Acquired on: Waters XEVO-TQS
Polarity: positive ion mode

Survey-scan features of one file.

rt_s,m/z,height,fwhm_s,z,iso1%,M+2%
237,528.268,7.9e6,76,-,-,-
237,539.854,7.4e6,57,-,-,-
237,528.140,5.6e6,22,-,-,-
240,583.957,8.5e6,70,-,-,-
240,628.635,7.1e6,57,-,-,-
244,564.242,6.6e6,38,-,-,-
247,518.410,8.8e6,158,-,-,-
247,487.877,8.4e6,117,-,-,-
247,534.733,7.1e6,47,-,-,-
250,628.379,8.4e6,377,-,-,-
250,622.746,8.0e6,168,-,-,-
250,474.114,7.1e6,32,-,-,-
253,628.507,8.5e6,251,-,-,-
253,517.898,6.4e6,22,-,-,-
256,496.326,7.6e6,174,-,-,-
259,628.571,9.5e6,89,-,-,-
259,474.050,8.3e6,44,-,-,-
259,562.065,7.8e6,60,-,-,-
259,564.114,7.2e6,35,-,-,-
259,445.693,6.3e6,19,-,-,-
259,564.370,6.2e6,22,-,-,-
259,460.095,6.2e6,28,-,-,-
263,326.049,8.3e6,155,-,-,-
263,460.031,6.8e6,47,-,-,-
263,608.152,6.6e6,44,-,-,-
266,584.725,7.4e6,57,-,-,-
266,528.396,7.2e6,25,-,-,-
266,564.306,6.1e6,28,-,-,-
269,516.554,8.1e6,32,-,-,-
269,584.789,7.7e6,70,-,-,-
269,628.635,7.6e6,35,-,-,-
272,578.772,8.8e6,38,-,-,-
272,711.270,8.5e6,313,-,-,-
272,797.743,6.5e6,22,-,-,-
272,623.194,6.0e6,35,-,-,-
275,606.232,9.7e6,76,-,-,-
275,584.021,8.0e6,47,-,-,-
275,628.699,6.1e6,19,-,-,-
278,628.187,8.8e6,57,-,-,-
282,622.875,7.3e6,44,-,-,-
282,666.784,6.9e6,165,-,-,-
282,579.028,6.4e6,28,-,-,-
285,606.552,8.2e6,19,-,-,-
285,579.220,7.1e6,38,-,-,-
285,517.962,6.6e6,32,-,-,-
285,430.329,6.0e6,22,-,-,-
285,799.087,5.6e6,19,-,-,-
288,402.611,8.5e6,92,-,-,-
288,474.178,8.5e6,114,-,-,-
288,583.893,7.9e6,28,-,-,-
291,562.129,9.3e6,212,-,-,-
291,516.490,6.8e6,104,-,-,-
291,474.050,6.8e6,32,-,-,-
291,473.922,6.2e6,32,-,-,-
291,388.592,6.1e6,28,-,-,-
294,518.538,7.9e6,51,-,-,-
294,564.242,6.9e6,25,-,-,-
294,608.280,6.1e6,22,-,-,-
297,798.575,8.5e6,301,-,-,-
297,387.888,8.2e6,60,-,-,-
301,518.090,7.9e6,44,-,-,-
301,606.168,7.6e6,57,-,-,-
301,709.541,7.1e6,95,-,-,-
301,516.618,6.9e6,54,-,-,-
301,561.937,6.7e6,25,-,-,-
301,516.234,6.5e6,60,-,-,-
304,518.218,8.6e6,207,-,-,-
304,540.046,7.3e6,85,-,-,-
304,564.050,7.2e6,19,-,-,-
304,539.982,6.3e6,22,-,-,-
307,667.168,7.1e6,25,-,-,-
310,518.282,9.6e6,117,-,-,-
310,711.206,8.4e6,317,-,-,-
310,513.737,7.9e6,120,-,-,-
310,564.178,7.9e6,28,-,-,-
310,797.807,7.8e6,291,-,-,-
310,652.126,7.3e6,117,-,-,-
310,358.185,6.5e6,32,-,-,-
313,490.565,9.3e6,611,-,-,-
313,496.390,7.9e6,114,-,-,-
313,754.730,7.6e6,32,-,-,-
313,578.964,7.3e6,44,-,-,-
313,534.925,6.5e6,28,-,-,-
313,496.454,6.4e6,38,-,-,-
313,460.095,6.4e6,28,-,-,-
313,564.306,5.8e6,22,-,-,-
316,446.525,8.8e6,380,-,-,-
316,798.703,8.6e6,171,-,-,-
316,388.528,7.4e6,108,-,-,-
316,578.836,7.3e6,172,-,-,-
320,578.772,7.9e6,98,-,-,-
320,534.733,7.7e6,63,-,-,-
320,562.578,7.0e6,73,-,-,-
323,628.315,9.5e6,127,-,-,-
326,665.632,6.7e6,38,-,-,-
329,358.121,6.2e6,25,-,-,-
332,608.280,7.7e6,16,-,-,-
332,667.040,7.1e6,73,-,-,-
332,496.198,6.9e6,51,-,-,-
332,516.554,6.2e6,22,-,-,-
